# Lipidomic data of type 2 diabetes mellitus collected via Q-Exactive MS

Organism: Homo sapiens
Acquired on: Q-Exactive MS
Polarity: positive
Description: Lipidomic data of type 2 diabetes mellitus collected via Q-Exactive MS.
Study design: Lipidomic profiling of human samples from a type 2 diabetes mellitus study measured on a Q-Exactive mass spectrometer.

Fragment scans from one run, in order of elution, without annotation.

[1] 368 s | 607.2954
strong (>30%): 413.266 217.018
medium (5-30%): 590.391 589.395 328.160 327.166 326.162 89.060
weak (<5%): 218.021 92.019

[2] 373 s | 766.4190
strong (>30%): 766.418
medium (5-30%): 457.114 430.717 313.942 275.057 263.101 195.036 92.021 59.061 59.050

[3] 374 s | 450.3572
strong (>30%): 60.082
medium (5-30%): 149.023 71.086 59.061
weak (<5%): 57.071

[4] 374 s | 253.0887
strong (>30%): 195.036 116.968 108.927 59.061
medium (5-30%): 168.984 132.963 126.937
weak (<5%): 150.956

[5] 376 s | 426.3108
strong (>30%): 426.310 390.334
medium (5-30%): 391.337 376.321

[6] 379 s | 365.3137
strong (>30%): 365.314
medium (5-30%): 238.999 95.086 92.022
weak (<5%): 337.175 336.172 135.117 135.081 109.101 89.060

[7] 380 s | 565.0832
strong (>30%): 371.054 195.036 116.968
medium (5-30%): 329.007 310.995 268.950 89.060
weak (<5%): 372.059 118.984

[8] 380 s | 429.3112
strong (>30%): 391.337 390.334
medium (5-30%): 429.311 392.340 376.318 165.091
weak (<5%): 377.321 90.054

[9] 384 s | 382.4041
strong (>30%): 382.402 324.362 58.066
medium (5-30%): 354.371 325.364 71.086
weak (<5%): 92.020

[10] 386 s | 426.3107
strong (>30%): 426.311 390.334
medium (5-30%): 391.338 376.319

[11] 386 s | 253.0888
strong (>30%): 195.036 116.968 59.061
medium (5-30%): 168.984 132.963 126.937 108.927

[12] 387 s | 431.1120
strong (>30%): 237.082 195.036 116.968
medium (5-30%): 92.023
weak (<5%): 134.979 90.977

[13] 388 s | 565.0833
strong (>30%): 371.054 195.036 116.968
medium (5-30%): 329.007 310.996 268.950 89.060
weak (<5%): 184.856

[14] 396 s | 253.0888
strong (>30%): 195.036 116.968 108.927 59.061
medium (5-30%): 193.003 168.984 150.956 132.963 126.937

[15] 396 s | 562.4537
strong (>30%): 326.378 237.083 195.036 116.968
medium (5-30%): 368.425 134.979
weak (<5%): 327.379 152.989

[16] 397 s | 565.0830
strong (>30%): 371.054 195.036 116.968
medium (5-30%): 329.007 310.996 268.949 89.060

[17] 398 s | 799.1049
strong (>30%): 217.018 184.073
medium (5-30%): 411.047 86.097
weak (<5%): 92.023

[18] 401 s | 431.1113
strong (>30%): 237.083 195.036 116.968
medium (5-30%): 174.149 92.019
weak (<5%): 60.081

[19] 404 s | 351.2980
strong (>30%): 351.297 324.150 83.022
medium (5-30%): 310.310 291.265 281.132 212.087 191.098 150.070 123.024

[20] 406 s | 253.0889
strong (>30%): 195.036 116.968 59.061
medium (5-30%): 168.984 108.927

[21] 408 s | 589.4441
strong (>30%): 589.444 59.061
medium (5-30%): 530.432 333.286
weak (<5%): 339.250 217.018

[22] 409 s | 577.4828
strong (>30%): 577.476 559.473 203.128 139.112 121.101 97.102 95.086 81.070 69.071 67.055

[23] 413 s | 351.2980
strong (>30%): 351.298 324.150 83.022
medium (5-30%): 291.266 281.132 268.301 123.024 109.045 62.982
weak (<5%): 212.087

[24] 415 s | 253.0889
strong (>30%): 195.036 116.968 59.061
medium (5-30%): 168.984 108.927
weak (<5%): 132.963

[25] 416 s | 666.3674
strong (>30%): 621.310
medium (5-30%): 666.368 622.314 509.185 453.122 433.153 279.114 223.052 147.117 57.071

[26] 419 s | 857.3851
strong (>30%): 237.083 195.036 116.968
medium (5-30%): 184.073 134.978

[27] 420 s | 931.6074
strong (>30%): 621.310 268.299 223.051
medium (5-30%): 622.313 565.247 509.186 453.122 433.152 311.305 279.114

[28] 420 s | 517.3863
strong (>30%): 517.383 235.078 195.036 116.968
medium (5-30%): 459.277 237.145 104.107 59.061
weak (<5%): 239.161 134.978

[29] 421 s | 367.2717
strong (>30%): 321.871 293.209 214.023 115.879 109.102 83.086 81.070 59.061

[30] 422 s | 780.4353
strong (>30%): 160.133 142.122 84.081
medium (5-30%): 184.073

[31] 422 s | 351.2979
strong (>30%): 351.297 83.022
medium (5-30%): 324.151 291.265 268.300 123.025 62.983
weak (<5%): 281.133 212.086 150.071

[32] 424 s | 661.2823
strong (>30%): 661.281 621.310 223.052
medium (5-30%): 565.248 509.185 453.122 279.115 271.205 215.143 57.071

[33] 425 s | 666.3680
strong (>30%): 621.310
medium (5-30%): 666.368 622.314 509.185 453.122 433.154 279.114 223.052 147.117 57.071

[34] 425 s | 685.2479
strong (>30%): 685.246 644.295 643.292
medium (5-30%): 645.308 625.332 351.077 333.066 317.036 117.010 83.050

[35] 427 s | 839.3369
strong (>30%): 645.307 217.018
medium (5-30%): 646.309 165.031
weak (<5%): 353.186

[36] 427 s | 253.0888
strong (>30%): 195.036 116.968 108.927 59.061
medium (5-30%): 168.984 132.963
weak (<5%): 150.955 126.937

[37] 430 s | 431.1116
strong (>30%): 237.083 195.036 116.968
medium (5-30%): 268.300 60.082
weak (<5%): 92.024

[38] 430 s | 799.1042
strong (>30%): 217.018
medium (5-30%): 411.046 184.073

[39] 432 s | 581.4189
strong (>30%): 564.392
medium (5-30%): 565.398 326.162 243.089 242.105 60.082 59.061 57.071

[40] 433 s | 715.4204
strong (>30%): 240.268 195.036
medium (5-30%): 283.275 241.271 116.968
weak (<5%): 83.086 69.070

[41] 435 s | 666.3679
strong (>30%): 621.310 223.052
medium (5-30%): 666.368 622.310 509.186 433.155 279.115 105.070 92.023 57.071

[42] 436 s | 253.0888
strong (>30%): 195.036 116.968 108.927 59.061
medium (5-30%): 168.984 132.963
weak (<5%): 126.937

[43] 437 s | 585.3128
strong (>30%): 195.036 116.968
medium (5-30%): 140.143 58.066

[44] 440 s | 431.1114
strong (>30%): 237.083 195.036 116.968
medium (5-30%): 268.300 134.978 60.082 59.061

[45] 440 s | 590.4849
strong (>30%): 396.456
medium (5-30%): 397.459 180.102 120.081

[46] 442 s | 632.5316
strong (>30%): 396.456
medium (5-30%): 397.459 237.082 195.036 116.968

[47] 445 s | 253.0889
strong (>30%): 195.036 116.968 108.927 59.061
medium (5-30%): 168.984 132.963 126.937
weak (<5%): 81.070

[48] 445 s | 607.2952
strong (>30%): 590.408 413.267 326.163 217.018
medium (5-30%): 414.270 243.089 242.105 195.036 92.021 89.060

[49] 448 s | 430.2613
strong (>30%): 430.261 358.307 237.082 195.036 116.968
medium (5-30%): 394.285 359.312 59.061
weak (<5%): 60.082

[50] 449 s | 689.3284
strong (>30%): 495.300 217.018
medium (5-30%): 496.304 198.185 156.138 98.097
weak (<5%): 55.034

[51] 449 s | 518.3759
strong (>30%): 473.317 417.255 361.192 305.130 249.067
medium (5-30%): 518.375 474.321 362.196 57.071

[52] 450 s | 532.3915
strong (>30%): 473.317 361.192 305.130 60.082 59.061
medium (5-30%): 532.389 474.321 417.255 249.067
weak (<5%): 362.196

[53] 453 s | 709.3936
strong (>30%): 237.083 195.036 116.968
medium (5-30%): 152.989 134.979 92.023

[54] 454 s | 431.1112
strong (>30%): 237.083 195.036 116.968
medium (5-30%): 358.307 134.979

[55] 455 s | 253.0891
strong (>30%): 195.036 116.968 108.927 59.061
medium (5-30%): 168.984 132.963 126.937

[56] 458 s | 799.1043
strong (>30%): 217.018
medium (5-30%): 411.046 184.073
weak (<5%): 86.097

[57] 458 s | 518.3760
strong (>30%): 473.318 417.254 361.192 305.130
medium (5-30%): 518.377 474.320 362.194 249.067
weak (<5%): 57.071

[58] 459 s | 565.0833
strong (>30%): 371.054 195.036 116.968
medium (5-30%): 329.007 310.997 268.949 89.060
weak (<5%): 118.984

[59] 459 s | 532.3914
strong (>30%): 473.318 361.192 305.128 60.082 59.061
medium (5-30%): 417.257 249.066 100.112
weak (<5%): 474.322

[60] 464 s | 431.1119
strong (>30%): 237.083 195.036 116.968
medium (5-30%): 134.979

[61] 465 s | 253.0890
strong (>30%): 195.036 116.968 108.927 59.061
medium (5-30%): 168.984 132.963
weak (<5%): 126.937

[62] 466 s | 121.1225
strong (>30%): 93.045 92.026 92.020 60.053 60.045 59.050 53.003
medium (5-30%): 81.077 65.039 61.029

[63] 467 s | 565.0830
strong (>30%): 371.054 195.036 116.968
medium (5-30%): 329.007 310.996 268.949 89.060
weak (<5%): 118.984

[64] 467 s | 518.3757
strong (>30%): 60.082 59.061
medium (5-30%): 518.375 459.303 403.239 347.176 291.113 235.051
weak (<5%): 473.317

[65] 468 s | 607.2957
strong (>30%): 413.265 217.018 184.073
medium (5-30%): 195.037 116.968 92.021 89.060
weak (<5%): 414.269 59.061

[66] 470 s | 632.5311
strong (>30%): 396.456
medium (5-30%): 397.460 237.084 195.036 116.968

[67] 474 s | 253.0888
strong (>30%): 195.036 116.968 59.061
medium (5-30%): 168.984 132.963 126.937 108.927

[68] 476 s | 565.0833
strong (>30%): 371.054 195.036 116.968
medium (5-30%): 329.007 268.949 89.060
weak (<5%): 310.997 184.856 118.984

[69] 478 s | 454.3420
strong (>30%): 454.342 418.366 413.266
medium (5-30%): 419.367 414.269 301.142

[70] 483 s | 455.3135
strong (>30%): 455.311 414.270 413.265
medium (5-30%): 419.367 418.365 301.140 92.024 59.061
weak (<5%): 109.102 57.071

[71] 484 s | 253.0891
strong (>30%): 195.036 116.968 108.927 59.061
medium (5-30%): 168.984 132.963
weak (<5%): 126.937

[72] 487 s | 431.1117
strong (>30%): 237.082 195.036 116.968
medium (5-30%): 134.978

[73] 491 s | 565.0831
strong (>30%): 371.054 195.036 116.968
medium (5-30%): 329.008 310.997 268.949 89.060
weak (<5%): 133.065

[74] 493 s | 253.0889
strong (>30%): 195.036 116.968 108.927 59.061
medium (5-30%): 168.984 132.963 126.937
weak (<5%): 150.955

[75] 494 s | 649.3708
strong (>30%): 649.370 283.010
medium (5-30%): 613.276 217.018 195.037
weak (<5%): 326.814 95.885 73.029 68.888

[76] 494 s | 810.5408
strong (>30%): 184.073
medium (5-30%): 810.536 125.000 86.097

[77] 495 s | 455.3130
strong (>30%): 455.309 414.271 413.266
medium (5-30%): 92.020 71.086 57.071
weak (<5%): 436.418 350.683 251.148 130.046

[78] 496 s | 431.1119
strong (>30%): 237.083 195.036 116.968
medium (5-30%): 375.207 319.145 263.083 177.102 134.979 134.096

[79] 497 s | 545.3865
strong (>30%): 59.061
medium (5-30%): 487.333 431.271 375.208 319.145 100.113 60.082
weak (<5%): 263.083 195.036

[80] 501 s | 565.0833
strong (>30%): 371.054 195.036 116.968
medium (5-30%): 329.007 310.996 268.949 89.060

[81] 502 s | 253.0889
strong (>30%): 195.036 116.968 108.927 59.061
medium (5-30%): 168.984 132.963
weak (<5%): 126.937

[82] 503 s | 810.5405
strong (>30%): 184.073
medium (5-30%): 810.539 125.000 86.097

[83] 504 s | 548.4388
strong (>30%): 354.409
medium (5-30%): 355.413 195.036 116.968

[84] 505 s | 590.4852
strong (>30%): 354.409 237.083 195.036 116.968
medium (5-30%): 134.978

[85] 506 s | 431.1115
strong (>30%): 237.083 195.036 116.968
medium (5-30%): 134.979 92.023
weak (<5%): 90.977 60.081

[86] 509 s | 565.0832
strong (>30%): 371.054 195.036 116.968
medium (5-30%): 329.007 310.997 268.949 89.060
weak (<5%): 354.409

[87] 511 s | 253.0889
strong (>30%): 195.036 116.968 108.927 59.061
medium (5-30%): 193.003 168.984 132.963
weak (<5%): 150.956 126.937 92.022

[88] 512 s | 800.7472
strong (>30%): 354.409 184.073
medium (5-30%): 355.412 219.175 217.017 86.097
weak (<5%): 218.021 185.077

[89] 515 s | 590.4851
strong (>30%): 354.409 237.083 195.036 116.968
medium (5-30%): 355.413 238.085 134.979
weak (<5%): 152.989

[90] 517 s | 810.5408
strong (>30%): 184.073
medium (5-30%): 810.539 125.000 86.097

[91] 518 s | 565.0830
strong (>30%): 371.054 195.036 116.968
medium (5-30%): 329.007 268.949 89.060
weak (<5%): 310.997 133.086

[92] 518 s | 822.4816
strong (>30%): 822.479
medium (5-30%): 184.073 92.022
weak (<5%): 466.022 400.282 372.114 351.885 185.077 125.000 86.097

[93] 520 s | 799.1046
strong (>30%): 411.046 217.018
medium (5-30%): 184.073

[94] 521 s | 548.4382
strong (>30%): 354.409
medium (5-30%): 355.412 195.036 116.968

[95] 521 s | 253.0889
strong (>30%): 195.036 116.968 108.927 59.061
medium (5-30%): 168.984 150.956 132.963 126.937
weak (<5%): 95.086

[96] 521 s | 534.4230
strong (>30%): 195.036 116.968
medium (5-30%): 340.393

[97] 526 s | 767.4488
strong (>30%): 767.448 250.984
medium (5-30%): 457.151 205.023
weak (<5%): 750.427 184.074 92.021 86.961

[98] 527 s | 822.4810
strong (>30%): 822.479
medium (5-30%): 184.073
weak (<5%): 763.483 668.349 639.495 620.415 146.982 125.000 92.022 86.097

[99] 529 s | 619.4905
strong (>30%): 619.498 339.250
medium (5-30%): 337.234
weak (<5%): 340.252 338.240 103.985

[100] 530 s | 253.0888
strong (>30%): 195.036 116.968 59.061
medium (5-30%): 168.984 108.927
weak (<5%): 132.963

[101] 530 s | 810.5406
strong (>30%): 184.073
medium (5-30%): 810.536 125.000 86.097

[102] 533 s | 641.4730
strong (>30%): 641.473 361.232 195.036 116.968
medium (5-30%): 362.236 325.212
weak (<5%): 359.218 59.061

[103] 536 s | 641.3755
strong (>30%): 361.232 195.036 116.968

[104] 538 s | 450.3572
strong (>30%): 149.023 60.082
medium (5-30%): 150.026 92.020 86.105 85.102 72.090 71.086 59.061 57.071

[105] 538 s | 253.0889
strong (>30%): 195.036 116.968 108.927 59.061
medium (5-30%): 168.984 132.963
weak (<5%): 150.956 126.937

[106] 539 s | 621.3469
strong (>30%): 621.347 173.036
medium (5-30%): 415.179 239.083 229.099 225.067 161.096 116.968 85.065 57.071

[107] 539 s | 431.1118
strong (>30%): 237.082 195.036 116.968
medium (5-30%): 134.978 134.096 92.022

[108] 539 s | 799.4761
strong (>30%): 799.474 283.010 184.073
medium (5-30%): 489.177 397.259 293.127 237.049 217.018 86.097
weak (<5%): 411.047

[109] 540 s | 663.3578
strong (>30%): 469.329 217.018
medium (5-30%): 607.391 551.329 495.266 439.202 383.139 327.079

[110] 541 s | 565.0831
strong (>30%): 371.054 195.036 116.968
medium (5-30%): 329.006 310.997 268.949 89.060
weak (<5%): 372.056 118.984

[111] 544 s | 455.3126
strong (>30%): 455.312 414.269 413.266
medium (5-30%): 301.140 189.016 92.023
weak (<5%): 433.688 92.018 89.107 64.956

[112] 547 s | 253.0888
strong (>30%): 195.036 116.968 108.927 59.061
medium (5-30%): 168.984 132.963 126.938
weak (<5%): 211.032 150.956

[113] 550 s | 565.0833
strong (>30%): 371.054 195.036 116.968
medium (5-30%): 329.007 310.996 268.949 89.060
weak (<5%): 372.059

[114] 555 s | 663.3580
strong (>30%): 495.265 469.327 439.203 383.140 327.077 217.018
medium (5-30%): 607.393 551.327 92.022 57.071

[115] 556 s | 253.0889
strong (>30%): 195.036 116.968 108.927 59.061
medium (5-30%): 168.984 132.963 126.937
weak (<5%): 150.956

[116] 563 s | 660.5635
strong (>30%): 424.487
medium (5-30%): 425.490 237.082 195.036 184.074 116.968

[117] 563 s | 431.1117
strong (>30%): 237.082 195.036 116.968
weak (<5%): 134.978

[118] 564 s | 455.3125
strong (>30%): 455.311 414.270 413.265
medium (5-30%): 301.142 92.020 85.102
weak (<5%): 189.015
